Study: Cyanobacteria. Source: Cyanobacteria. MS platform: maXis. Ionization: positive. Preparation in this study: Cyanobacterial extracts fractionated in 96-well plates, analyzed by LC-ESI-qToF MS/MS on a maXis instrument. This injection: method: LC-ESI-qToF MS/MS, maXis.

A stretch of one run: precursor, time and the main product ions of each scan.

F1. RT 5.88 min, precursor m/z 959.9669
313.148 40
313.269 57
339.193 42
352.069 43
363.217 47
368.956 41
395.153 44
417.242 51
418.898 44
447.839 56
510.980 43
529.346 44
617.460 49
624.876 43
636.602 52
645.724 41
709.706 51
746.377 64
755.677 41
769.804 52
782.885 55
790.142 57
794.074 44
798.297 42
821.292 48
823.438 44
834.595 47
837.599 42
855.831 47
856.710 44
866.033 43
874.488 52
897.747 43
914.222 41
958.008 140
959.968 999

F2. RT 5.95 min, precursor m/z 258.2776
121.101 99
122.084 72
127.150 87
137.053 70
157.102 70
159.089 79
163.149 103
165.133 105
184.126 81
184.983 81
189.165 50
196.924 123
213.040 85
215.020 83
217.092 73
217.946 79
224.201 87
236.945 67
241.953 89
245.118 105
252.726 109
254.930 89
256.262 73
256.301 328
258.279 999

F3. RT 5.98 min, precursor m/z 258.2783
73.088 70
93.074 78
103.959 68
105.064 53
121.099 67
128.105 51
153.067 51
165.082 79
180.137 57
189.162 47
199.007 47
201.062 58
205.189 47
207.175 47
216.930 66
218.936 55
219.093 60
222.940 57
230.232 63
234.941 113
239.236 58
241.190 54
246.206 82
248.972 49
252.948 60
256.136 66
256.266 55
256.298 231
258.279 999

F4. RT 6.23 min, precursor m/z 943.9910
184.073 52
249.009 71
476.921 78
491.297 73
516.326 92
517.310 61
551.302 84
574.371 78
599.268 75
616.798 94
647.364 75
685.291 73
751.754 94
765.029 84
817.287 101
821.520 90
831.419 73
872.053 78
874.700 71
877.993 86
940.508 71
943.989 999

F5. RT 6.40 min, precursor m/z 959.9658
172.984 52
199.032 51
301.143 49
333.208 54
449.179 43
449.931 56
500.868 43
539.325 55
591.376 48
615.422 52
645.401 52
697.643 55
703.348 49
711.027 49
712.222 45
730.439 46
738.200 44
780.042 49
786.766 44
798.753 45
805.613 60
819.274 54
840.534 54
851.376 54
859.141 57
864.300 50
876.614 48
877.174 44
878.377 88
884.291 45
890.659 55
915.775 45
916.986 46
918.113 48
952.024 49
959.962 999

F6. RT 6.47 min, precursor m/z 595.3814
141.066 19
183.098 25
189.096 20
200.100 31
200.954 24
232.091 25
280.196 26
287.158 20
304.023 22
332.169 22
343.277 19
347.147 25
369.082 19
388.903 23
436.322 27
436.767 20
439.271 25
453.362 19
459.688 27
469.258 24
485.114 21
485.228 21
497.776 19
509.276 35
510.272 27
515.326 20
517.298 20
527.200 22
529.845 20
536.508 23
536.785 19
545.805 23
588.533 27
592.315 20
592.872 22
595.380 999

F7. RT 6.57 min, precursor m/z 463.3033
119.081 23
129.069 26
134.110 36
147.118 29
151.003 26
159.117 24
171.081 30
176.994 24
181.084 29
188.074 31
200.151 26
215.087 26
219.093 39
228.917 23
263.181 26
265.171 23
265.958 24
280.163 26
300.180 23
338.167 24
386.865 25
386.923 24
387.683 25
391.207 24
400.989 33
402.993 30
403.301 26
422.232 28
428.237 24
442.200 31
446.854 29
460.019 23
460.395 26
461.011 66
461.440 27
463.302 999

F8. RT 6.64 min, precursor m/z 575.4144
135.052 81
156.069 97
158.962 119
176.076 114
202.025 92
239.236 81
247.160 77
247.207 90
263.130 71
277.179 84
288.918 68
315.194 66
317.169 71
335.132 103
341.164 71
347.297 66
359.215 82
374.805 79
377.318 73
382.859 71
385.222 90
392.858 66
415.061 82
422.715 71
424.891 66
435.691 79
441.886 79
501.736 97
506.853 73
521.431 86
524.694 82
528.485 73
529.249 73
537.168 77
543.516 82
575.413 999

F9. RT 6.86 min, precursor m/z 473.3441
136.116 72
137.097 89
163.060 72
247.892 94
251.181 74
268.970 68
293.275 76
313.271 66
330.087 85
337.088 76
359.898 66
360.882 55
361.149 76
368.895 85
391.207 66
399.346 79
403.157 125
405.186 96
407.762 115
420.770 115
428.875 70
429.259 72
435.076 60
442.259 72
447.186 77
452.365 74
453.382 68
457.298 89
470.401 83
473.345 999

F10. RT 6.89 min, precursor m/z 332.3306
133.091 92
151.096 133
181.100 58
187.149 63
193.116 57
197.133 70
207.063 58
212.068 66
219.095 53
222.176 67
234.164 84
240.258 70
257.255 55
270.925 82
273.145 63
293.207 70
322.701 72
322.908 69
332.331 999

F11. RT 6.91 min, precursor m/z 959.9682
207.135 49
283.142 47
299.070 48
313.280 49
325.079 61
439.121 68
554.948 57
640.691 53
684.395 56
706.777 47
714.523 66
720.345 47
726.753 49
740.451 58
751.104 51
811.000 47
814.319 48
815.370 48
825.734 70
826.461 49
841.052 49
867.280 51
868.693 48
870.912 51
872.781 47
885.243 49
886.321 48
888.391 53
891.223 65
906.205 47
909.395 49
918.987 55
957.792 53
957.995 76
958.063 56
959.966 999

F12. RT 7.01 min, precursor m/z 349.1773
141.012 75
151.094 67
157.100 64
158.971 58
201.110 66
223.073 56
231.136 58
261.143 56
267.933 64
270.317 100
271.315 64
293.923 101
298.954 72
300.892 64
301.181 72
309.211 67
316.078 62
316.131 97
318.172 64
347.156 56
347.187 58
347.258 114
349.178 999

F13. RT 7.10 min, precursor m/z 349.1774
107.085 55
109.071 65
133.089 62
141.043 67
148.003 63
173.094 55
185.118 51
197.136 56
203.107 58
215.105 57
224.053 52
237.147 53
250.938 50
270.318 61
272.924 69
289.115 53
300.701 75
329.144 60
330.004 44
333.288 69
347.184 34
349.179 999

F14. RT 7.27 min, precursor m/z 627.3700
158.967 78
183.061 53
187.117 69
216.924 67
220.932 59
224.137 82
288.918 97
315.148 56
325.230 55
325.301 95
352.898 100
356.921 108
371.126 93
371.161 66
373.162 59
386.704 63
402.287 60
410.314 53
413.198 67
413.671 63
421.235 73
424.895 100
439.196 55
443.859 69
453.556 56
465.304 64
498.312 70
529.396 59
533.196 56
551.474 70
563.089 56
580.253 58
591.492 55
592.354 63
625.267 137
627.367 999

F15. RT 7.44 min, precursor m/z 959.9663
132.990 33
146.108 34
234.973 37
315.279 35
337.114 36
418.083 31
436.980 31
550.937 29
558.432 34
616.773 32
664.352 37
671.316 32
688.175 29
723.779 32
753.523 43
763.136 37
773.314 42
821.126 30
823.449 30
839.167 29
841.047 33
845.104 29
863.656 39
864.189 31
869.691 30
873.758 30
874.829 31
879.734 30
880.690 34
883.054 32
899.221 31
909.432 31
956.038 34
957.528 40
957.979 39
959.963 999

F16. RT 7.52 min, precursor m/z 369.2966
107.964 72
142.962 56
161.132 54
171.026 60
172.053 76
258.284 53
259.142 54
268.295 56
285.209 63
293.057 57
301.170 69
308.300 57
322.894 66
328.397 63
339.794 89
341.116 53
346.211 69
348.801 59
366.792 69
367.226 221
369.296 999

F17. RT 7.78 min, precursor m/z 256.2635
117.072 70
119.086 40
132.955 47
136.118 45
149.133 54
162.902 43
167.149 61
182.170 41
188.989 57
193.157 61
194.954 48
195.145 43
197.013 46
203.985 50
213.920 57
214.918 59
218.913 49
229.149 45
232.023 57
234.937 52
236.932 38
240.262 44
254.060 45
256.263 999

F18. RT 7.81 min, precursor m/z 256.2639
60.060 28
122.104 35
130.123 32
139.116 26
156.895 38
187.002 29
195.904 21
196.932 29
203.922 40
205.200 26
209.188 35
217.217 30
219.178 32
220.193 27
223.136 44
232.930 25
237.150 26
237.920 25
241.052 27
242.110 33
252.961 27
256.264 999

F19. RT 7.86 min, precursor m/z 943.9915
277.179 60
311.119 84
396.285 73
424.899 58
456.239 58
464.828 63
527.369 58
639.428 58
690.265 58
705.006 66
712.153 58
727.451 61
728.369 64
745.339 67
755.764 64
770.836 61
791.395 69
794.528 58
833.658 60
835.509 81
843.334 61
847.814 75
851.794 66
859.351 61
865.675 60
871.676 60
874.788 58
875.736 58
885.546 90
886.849 75
897.890 60
909.642 67
926.600 66
939.781 58
941.541 112
943.990 999

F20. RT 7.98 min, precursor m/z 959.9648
158.956 68
227.102 76
243.115 65
292.897 68
299.077 75
383.326 61
419.240 73
470.103 65
531.243 61
567.238 94
573.827 76
614.284 66
620.684 75
637.460 65
639.161 71
659.973 66
675.298 63
681.342 73
693.474 93
720.291 73
720.617 71
789.168 73
836.367 78
847.391 65
869.715 68
875.948 80
881.044 78
888.842 71
905.995 83
913.295 78
916.962 63
926.836 63
954.924 68
957.398 70
957.743 70
959.963 999

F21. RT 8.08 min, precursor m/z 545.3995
100.075 62
119.086 53
133.979 73
135.057 61
172.097 50
202.099 56
226.952 94
266.128 56
305.145 48
308.174 55
313.307 61
323.150 48
339.134 51
350.971 55
361.891 48
399.250 51
409.021 57
435.275 50
453.954 57
474.351 50
475.318 49
477.259 60
489.001 76
498.490 102
499.065 72
501.531 54
503.503 61
507.419 50
507.497 106
507.987 106
508.509 55
509.999 57
511.993 57
519.505 59
541.286 51
545.401 999

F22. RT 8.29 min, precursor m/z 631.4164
220.932 88
221.942 74
226.951 295
229.146 82
230.081 116
251.916 80
269.215 78
273.145 88
288.918 152
292.903 78
306.945 88
307.207 82
313.282 76
337.859 78
353.261 102
354.152 76
361.270 86
362.927 231
363.933 80
424.870 92
424.899 80
430.908 165
437.875 88
471.278 110
493.859 86
513.417 80
548.417 98
560.584 76
560.847 86
567.250 78
586.276 94
593.202 76
614.215 82
628.399 102
629.398 76
631.413 999

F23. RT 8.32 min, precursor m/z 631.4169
134.057 63
135.082 58
158.964 124
193.049 73
208.202 61
220.943 114
226.950 144
227.951 57
255.127 73
288.923 87
292.893 57
297.132 54
301.187 58
313.264 66
314.276 54
345.186 58
348.868 67
356.912 118
362.927 111
377.155 56
399.187 57
400.827 54
421.182 56
424.898 80
430.918 110
469.366 85
512.795 61
551.409 58
554.418 54
583.753 58
584.749 71
595.380 64
618.974 67
628.493 63
629.363 94
631.417 999

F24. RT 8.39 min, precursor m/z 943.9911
151.111 74
261.148 69
272.086 71
279.088 87
336.080 65
389.190 69
419.228 90
419.305 65
436.273 63
447.102 72
471.131 72
471.758 91
492.166 63
523.933 90
545.238 79
617.707 91
666.292 99
770.836 77
780.720 65
785.092 85
807.529 74
819.336 63
832.227 69
842.115 74
848.260 63
864.703 77
871.482 74
878.553 75
887.507 69
893.815 71
897.404 102
899.895 66
906.139 83
908.861 65
921.801 82
943.991 999

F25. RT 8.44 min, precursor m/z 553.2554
110.973 70
115.957 70
166.009 52
197.038 53
224.148 61
258.153 52
271.175 52
276.054 45
277.133 52
320.182 57
340.925 55
346.767 47
350.245 51
362.845 52
365.268 66
418.876 111
433.148 62
503.552 52
513.246 48
521.395 38
526.982 60
527.680 56
527.988 52
536.524 74
536.990 64
537.486 75
538.497 56
539.033 71
544.813 31
549.816 51
550.325 47
551.273 52
551.330 55
551.400 51
551.649 45
553.255 999

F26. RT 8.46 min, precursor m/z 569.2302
118.981 49
121.101 36
158.966 38
161.126 44
198.042 34
225.222 37
226.952 169
227.005 54
229.215 43
250.188 45
257.012 43
275.250 38
280.192 38
294.936 63
305.027 42
328.274 34
362.922 132
363.945 35
390.093 41
430.914 36
464.394 50
475.795 36
506.226 37
512.195 36
522.858 41
528.009 45
528.993 38
531.426 38
566.448 38
569.230 999

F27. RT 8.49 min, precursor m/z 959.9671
158.966 70
226.953 82
229.136 68
231.026 65
281.270 67
305.162 67
329.122 62
409.246 85
427.245 86
452.302 62
474.082 64
500.230 71
519.759 90
570.352 62
600.100 64
607.745 61
612.371 64
659.369 65
730.035 65
778.258 64
803.738 67
811.736 73
821.490 64
829.731 87
832.709 71
832.778 62
854.823 70
868.153 64
875.800 79
877.803 68
889.696 64
897.198 62
917.184 90
919.838 80
957.997 73
959.961 999

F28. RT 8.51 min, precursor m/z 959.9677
103.052 58
158.962 77
174.024 48
184.072 60
206.079 65
226.948 58
301.174 69
429.329 64
436.011 65
447.902 50
478.839 61
515.814 58
541.156 65
542.268 73
543.404 53
597.154 52
597.446 65
601.264 49
619.856 73
652.732 52
693.338 49
721.071 52
724.383 49
829.663 56
840.712 52
852.520 60
862.656 56
889.115 52
889.209 86
894.416 52
895.780 57
896.626 61
907.751 49
934.297 54
957.657 57
959.965 999

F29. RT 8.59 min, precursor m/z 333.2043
149.019 64
218.919 60
219.992 49
222.236 62
226.942 57
233.106 56
237.812 65
251.964 53
285.885 49
308.904 83
313.296 65
331.206 95
331.262 53
333.204 999

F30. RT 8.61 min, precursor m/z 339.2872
242.929 133
260.932 71
268.959 75
270.228 75
289.714 73
291.261 57
298.310 70
299.163 81
310.915 68
327.989 76
337.073 85
337.110 90
337.201 61
337.236 58
339.286 999

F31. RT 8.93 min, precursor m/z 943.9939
190.016 76
194.931 70
226.951 252
232.894 58
242.913 73
301.215 56
337.084 68
362.936 55
381.151 91
447.914 55
484.202 53
508.859 67
529.272 77
531.371 61
537.795 61
572.388 56
617.435 56
702.993 53
735.460 61
785.315 64
806.811 39
811.889 59
814.909 55
819.324 53
821.342 83
832.440 67
860.669 58
865.458 39
867.022 61
874.210 76
885.024 74
886.754 71
904.624 61
940.629 88
943.991 999

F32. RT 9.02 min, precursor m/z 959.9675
158.966 48
226.953 154
235.089 55
247.072 59
247.125 48
284.003 51
294.944 58
320.855 51
406.886 58
407.095 51
426.373 57
451.303 50
466.219 65
501.192 54
522.799 78
553.926 63
588.364 62
634.941 50
637.466 50
654.813 61
661.318 59
686.797 58
748.651 52
867.649 67
874.740 71
877.862 48
884.237 58
885.794 52
893.672 59
895.583 55
905.731 63
907.787 61
915.684 57
957.865 50
957.997 54
959.966 999

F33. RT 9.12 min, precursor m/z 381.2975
105.070 63
110.103 80
143.085 58
145.940 55
147.120 51
152.069 54
210.971 65
252.947 65
284.698 63
286.312 55
299.242 87
314.846 52
331.210 92
336.956 59
341.263 78
360.336 52
361.028 58
366.429 75
371.268 71
381.297 999

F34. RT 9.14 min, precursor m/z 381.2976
95.088 62
108.944 56
109.099 168
128.112 53
135.049 58
149.021 65
163.108 57
175.960 65
202.911 52
208.070 46
214.988 74
230.150 53
232.927 62
263.207 66
301.101 53
313.091 56
331.211 83
332.779 69
333.167 54
378.091 49
379.168 57
381.296 999

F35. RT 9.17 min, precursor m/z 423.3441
113.058 66
158.981 49
163.146 49
200.889 72
210.971 50
217.091 87
220.941 57
237.156 52
238.783 56
259.241 45
272.970 61
288.921 164
289.927 45
313.216 71
317.271 48
323.832 52
353.257 45
354.058 62
357.147 45
359.199 54
371.080 63
385.187 59
398.348 47
398.876 52
420.418 49
421.247 48
423.344 999

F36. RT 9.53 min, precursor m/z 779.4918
199.057 76
226.948 137
251.118 80
365.177 65
405.226 73
409.242 66
413.180 101
441.288 76
471.209 69
483.230 106
495.292 81
497.303 164
498.310 90
510.864 77
528.366 66
567.307 79
569.329 108
570.308 103
595.344 76
638.431 65
651.414 90
652.406 90
684.396 70
693.428 68
695.443 65
708.463 68
732.548 70
733.441 287
734.449 188
735.454 73
748.335 77
761.489 79
762.486 161
763.490 123
777.471 110
779.492 999

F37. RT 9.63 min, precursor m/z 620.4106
135.054 103
136.125 71
226.956 82
231.117 86
257.115 86
279.973 80
344.074 80
365.192 74
420.889 78
430.914 76
450.053 72
465.244 97
488.883 84
495.306 97
507.831 82
538.830 80
547.066 84
551.161 80
579.065 109
584.367 101
585.423 82
589.214 90
603.983 107
604.599 143
605.397 71
605.515 78
605.613 74
610.437 101
614.836 84
616.229 97
617.421 156
617.466 147
617.931 86
618.425 172
618.581 122
620.409 999

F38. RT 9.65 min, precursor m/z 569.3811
142.937 66
158.962 32
176.070 31
226.953 108
238.906 36
259.023 37
294.941 175
296.947 32
301.216 62
306.147 37
309.170 32
350.282 37
350.971 33
353.201 45
356.733 38
362.929 126
364.933 43
390.880 32
420.888 45
430.908 86
431.914 34
437.154 49
437.212 40
437.383 42
458.253 38
471.135 35
472.095 38
498.287 44
498.893 37
523.996 32
534.670 37
549.382 35
566.878 32
567.295 36
567.631 32
569.380 999

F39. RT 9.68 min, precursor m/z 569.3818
135.052 56
142.945 62
158.965 130
202.099 53
210.962 35
226.217 37
226.951 227
268.164 47
294.940 95
297.887 35
298.963 42
299.855 36
300.179 47
313.215 55
335.201 38
350.900 45
362.928 133
398.110 53
399.214 41
403.765 43
430.917 101
432.921 36
451.392 45
457.225 44
457.257 50
527.017 43
531.476 37
533.336 46
534.344 42
539.509 54
540.517 46
548.505 44
557.990 53
567.394 58
567.876 45
569.383 999

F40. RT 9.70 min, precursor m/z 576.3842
158.964 62
174.938 67
226.951 62
243.139 58
244.155 62
288.914 55
306.896 55
310.747 55
336.755 58
348.336 57
356.906 57
362.913 86
430.909 55
437.370 61
439.304 58
442.916 54
444.861 60
478.760 54
496.139 74
505.389 55
535.987 69
540.346 67
557.022 87
557.426 68
558.451 54
560.428 68
565.836 57
572.850 61
573.291 58
573.382 90
573.438 92
573.493 61
574.328 65
574.394 121
574.446 97
576.384 999
